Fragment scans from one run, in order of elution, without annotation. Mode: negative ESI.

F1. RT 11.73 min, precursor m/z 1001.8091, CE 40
941.788  100
301.806  34
108.506  7
688.628  7
185.668  7
71.501  6

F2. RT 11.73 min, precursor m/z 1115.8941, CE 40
1055.874  100
301.776  8
301.810  7
811.094  6
86.088  6
237.245  6

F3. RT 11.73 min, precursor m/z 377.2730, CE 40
301.794  100
61.987  70
309.174  60
135.911  51
132.097  45

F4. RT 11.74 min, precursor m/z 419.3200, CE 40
59.013  100
301.807  38
255.234  26
134.019  19
61.987  16
69.033  15

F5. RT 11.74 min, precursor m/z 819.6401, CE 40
627.526  100
253.812  23
301.779  22
220.762  20
409.846  19
186.199  19
92.857  19

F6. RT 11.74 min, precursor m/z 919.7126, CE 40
741.608  100
301.787  75
755.176  29
258.097  26
460.239  24
93.007  22

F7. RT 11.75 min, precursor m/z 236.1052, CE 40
236.105  100
177.091  27
192.116  16
61.987  13
218.093  11
229.199  10

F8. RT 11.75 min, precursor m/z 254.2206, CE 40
254.220  100
112.187  7
204.403  7
238.200  6
72.730  6
153.181  5
121.815  5
76.761  5

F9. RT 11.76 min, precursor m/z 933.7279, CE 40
741.609  100
873.703  24
301.795  17
698.799  8
609.509  7
161.969  6

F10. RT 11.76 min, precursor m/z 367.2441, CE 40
301.812  100
301.769  98
61.987  69
356.232  42
62.893  35

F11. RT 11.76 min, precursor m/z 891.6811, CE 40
699.566  100
741.618  69
301.801  41
831.657  41
118.081  28
76.967  28

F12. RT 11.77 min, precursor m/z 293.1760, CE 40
221.154  100
236.105  75
293.178  57
220.147  54
193.159  45
96.959  29
192.115  26
136.088  24
249.185  14
79.956  10
71.013  8
205.123  7
177.092  6
236.130  5
210.180  3
105.978  3

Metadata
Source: Homo sapiens
Acquired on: Thermo Q Exactive HF hybrid Orbitrap
Time: 4 days
Strain: A549
Treatment: mock infection (DMEM only)
Material: A549 cells
Dataset: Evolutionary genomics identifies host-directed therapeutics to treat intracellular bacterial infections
